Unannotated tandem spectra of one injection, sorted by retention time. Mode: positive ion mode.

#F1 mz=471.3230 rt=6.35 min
454.355 20
453.339 79
435.331 100
435.311 18
408.334 16
390.189 17
328.234 16
309.219 17
291.166 16
241.165 17
226.177 15
225.168 17
223.150 16
211.147 19
201.134 26
199.146 30
187.147 15
160.090 18
145.103 16
143.084 16
131.085 51
114.096 24

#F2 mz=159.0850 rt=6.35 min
145.053 30
144.045 6
131.085 26
129.068 55
129.059 22
128.068 8
128.062 14
128.051 7
119.088 10
118.077 6
117.075 20
117.059 100
116.061 17
115.054 38
105.069 6
102.045 10
91.059 28
91.052 17
90.048 11
90.039 6
89.040 13
77.040 6

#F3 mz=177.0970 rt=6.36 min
175.055 13
165.060 13
152.046 17
151.056 17
150.050 22
134.070 12
133.067 11
129.072 14
128.067 12
128.051 16
122.064 12
117.070 30
116.066 23
115.053 24
105.070 17
93.072 33
92.059 19
91.056 100
81.072 17
79.058 31
79.054 30
77.043 44

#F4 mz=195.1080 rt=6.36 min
195.107 100
181.088 71
180.080 47
166.079 17
154.077 9
152.064 13
135.084 11
116.076 9
115.050 9
109.071 15
107.087 16
105.075 20
95.086 20
94.076 14
93.073 24
91.056 33
81.074 36
81.068 20
77.043 20
77.038 17
71.939 9
67.058 13

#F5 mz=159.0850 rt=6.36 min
145.054 21
144.094 5
144.081 6
144.045 5
131.088 14
130.065 5
129.082 5
129.073 31
129.065 18
129.057 14
128.053 23
127.057 6
119.088 5
117.059 100
116.064 11
115.055 27
102.051 9
102.045 5
91.056 18
90.047 16
89.039 8
77.041 6

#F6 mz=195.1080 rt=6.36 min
190.083 11
181.091 100
180.079 42
167.060 16
154.076 11
153.070 24
152.064 22
135.085 16
135.045 16
117.076 27
113.960 17
108.048 11
107.093 19
95.083 14
94.070 15
93.074 20
91.057 20
81.067 13
79.053 14
77.042 17
77.037 15
72.943 37

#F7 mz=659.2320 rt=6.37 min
596.212 3
468.156 3
435.160 3
350.126 8
320.115 5
319.106 15
318.109 4
318.093 6
306.096 3
290.139 4
290.106 2
289.134 18
272.093 3
258.115 8
257.107 6
256.107 2
200.072 3
161.082 8
160.076 100
145.052 6
128.056 3
117.063 2

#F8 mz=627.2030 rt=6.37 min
627.199 5
597.225 5
597.205 9
596.205 16
465.166 6
463.156 6
435.164 5
435.148 4
403.101 3
306.097 5
289.135 22
260.090 3
258.121 22
258.100 2
257.118 10
257.104 22
207.068 3
161.081 5
160.077 100
145.052 6
135.081 3
117.054 3

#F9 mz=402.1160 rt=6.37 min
357.208 5
345.087 6
330.101 5
325.774 4
301.189 6
278.257 5
272.130 6
255.096 4
245.213 6
242.072 14
225.061 10
212.063 13
212.051 10
211.050 100
210.048 10
209.166 7
168.045 77
160.075 6
136.062 5
129.068 5
114.098 6
114.090 8

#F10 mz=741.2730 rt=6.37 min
741.281 11
370.220 4
370.198 11
369.196 100

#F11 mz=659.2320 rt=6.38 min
597.215 4
468.151 2
350.130 6
320.119 3
319.107 10
318.097 4
289.136 14
258.120 5
257.113 6
200.072 4
161.080 5
160.076 100
145.053 8
130.066 4
128.052 3
117.057 4

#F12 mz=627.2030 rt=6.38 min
597.207 10
596.201 5
480.162 4
468.160 6
463.147 7
435.164 7
434.140 5
433.141 4
409.767 4
306.097 6
289.136 35
265.116 5
258.115 33
258.078 3
257.118 6
257.108 26
161.075 4
160.077 100
146.065 4
129.056 4
117.062 14
117.055 4

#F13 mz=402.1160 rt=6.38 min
371.141 22
338.174 19
315.217 24
304.157 24
302.159 25
302.133 19
298.149 19
268.229 17
265.086 20
242.080 37
242.066 55
212.057 20
211.059 91
211.047 100
210.196 30
194.096 18
168.046 75
168.036 22
141.126 21
138.126 21
123.086 23
114.093 19

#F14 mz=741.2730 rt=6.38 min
741.280 13
723.427 4
475.144 2
465.150 2
411.176 2
370.201 13
369.196 100
351.184 3
184.068 2

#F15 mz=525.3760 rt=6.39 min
509.420 30
496.360 27
489.230 30
480.232 30
478.407 23
405.199 23
345.131 23
324.754 24
312.105 24
303.230 25
302.100 30
271.093 31
268.219 65
267.731 24
248.216 34
228.160 25
210.155 33
205.057 27
194.127 30
166.123 36
148.127 27
114.093 100

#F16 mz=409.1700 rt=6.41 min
392.245 2
369.195 6
351.191 3
333.179 5
328.123 21
327.118 100
233.077 6
213.097 2
213.089 3
211.064 4
210.130 3
207.075 3
193.059 2
184.141 2
135.085 5
127.042 2
113.071 3
104.054 2
81.073 2

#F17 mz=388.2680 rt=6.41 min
373.137 14
370.249 21
347.153 20
324.220 16
313.201 17
307.205 21
306.220 20
306.149 21
296.249 21
289.216 17
288.148 19
276.017 17
273.151 14
256.114 19
244.062 17
220.101 19
213.199 15
182.064 17
163.025 17
124.115 14
114.100 22
114.093 100

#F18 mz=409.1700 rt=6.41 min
392.223 3
369.191 8
351.185 2
350.205 2
333.172 5
332.177 2
328.128 13
327.116 100
273.102 2
233.073 5
211.066 6
211.056 2
210.130 3
199.114 3
193.041 5
160.077 6
135.083 11

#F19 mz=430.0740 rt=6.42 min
410.325 7
319.107 9
256.101 6
246.153 19
212.079 9
206.087 9
189.034 7
176.073 11
172.083 7
172.073 6
160.084 20
160.076 100
157.057 6
146.062 34
145.062 13
142.073 7
130.066 92
128.999 9
127.039 6
126.073 6
114.093 16
105.033 9

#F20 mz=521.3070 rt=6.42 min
503.322 100
503.156 98
503.126 90
476.210 49
448.249 47
443.258 72
435.191 50
424.318 49
371.202 61
353.198 51
349.115 82
317.145 64
284.189 47
278.207 53
245.107 53
228.158 47
194.125 78
186.053 48
184.143 52
176.080 67
160.077 97
117.059 55

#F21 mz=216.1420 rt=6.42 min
189.067 18
186.132 36
174.127 29
172.121 25
160.090 14
159.103 22
159.082 39
158.105 51
158.097 100
156.106 16
147.121 15
145.093 16
142.077 17
135.084 55
135.076 34
132.080 65
127.060 17
119.074 16
118.063 31
117.060 24
105.073 17
91.056 21

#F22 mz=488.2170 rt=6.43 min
474.163 83
432.175 64
417.141 22
371.140 56
327.163 27
300.142 24
299.194 22
273.204 31
271.129 24
271.117 23
269.109 34
265.107 100
248.215 20
248.091 50
208.080 39
207.066 52
196.161 21
160.074 36
135.089 20
130.084 24
130.066 22
105.024 22

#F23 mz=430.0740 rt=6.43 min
410.284 13
361.300 16
258.133 16
255.085 11
247.153 9
246.159 22
246.148 28
210.162 9
191.082 12
183.119 11
175.061 15
174.070 10
172.076 17
160.077 65
146.061 24
146.056 11
145.048 10
136.065 9
133.053 12
131.070 10
130.067 100
127.044 14

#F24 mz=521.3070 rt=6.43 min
504.148 31
491.216 30
487.658 33
449.192 30
448.227 47
380.284 26
367.151 23
366.138 24
354.659 37
352.178 27
343.118 36
297.131 27
293.148 29
275.122 23
259.130 26
250.101 50
249.097 100
248.096 55
248.087 28
184.076 29
175.107 29
166.125 23

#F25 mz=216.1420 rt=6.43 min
200.154 14
186.128 21
174.130 60
172.115 26
161.063 23
160.114 14
159.117 20
159.075 15
158.111 13
158.098 100
147.084 13
144.086 20
135.083 49
133.111 39
133.102 16
132.089 16
132.078 42
130.075 15
119.087 18
117.061 16
105.071 17
91.058 15

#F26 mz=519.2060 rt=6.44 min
249.100 12
248.095 100
247.088 40
241.126 4
219.093 4

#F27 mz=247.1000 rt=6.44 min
247.098 50
233.124 12
233.109 16
232.114 51
232.074 22
219.092 100
218.108 10
217.098 11
205.094 10
191.087 22
191.075 18
188.148 11
188.136 10
178.085 11
177.063 17
162.091 10
161.128 8
156.095 9
150.131 17
148.119 10
145.042 9
135.044 9

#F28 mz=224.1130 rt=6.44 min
224.114 3
222.131 2
210.126 10
209.120 100
208.115 50
196.120 3
196.108 7
195.117 4
195.105 16
194.099 10
182.093 2
181.090 8
180.078 3
175.149 3
148.020 2
138.981 3
128.062 2
107.086 2
93.069 2

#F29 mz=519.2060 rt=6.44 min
249.100 11
248.094 100
247.087 34
241.124 3
219.095 2

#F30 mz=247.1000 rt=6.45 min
232.108 27
219.098 37
219.087 100
218.075 19
204.167 18
204.081 20
203.174 16
191.081 48
189.153 17
188.143 19
177.060 17
173.102 17
150.137 21
135.089 18
133.029 16
129.067 23
125.098 19
124.085 27
117.069 35
116.047 27
91.053 19
83.088 23

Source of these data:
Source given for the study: cover crops
Preparation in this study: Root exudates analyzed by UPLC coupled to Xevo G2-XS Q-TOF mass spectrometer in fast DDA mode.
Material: root exudate
Title: CoverCrop RootExudates LCMS/MS DDA
Tags: cover crops
MassIVE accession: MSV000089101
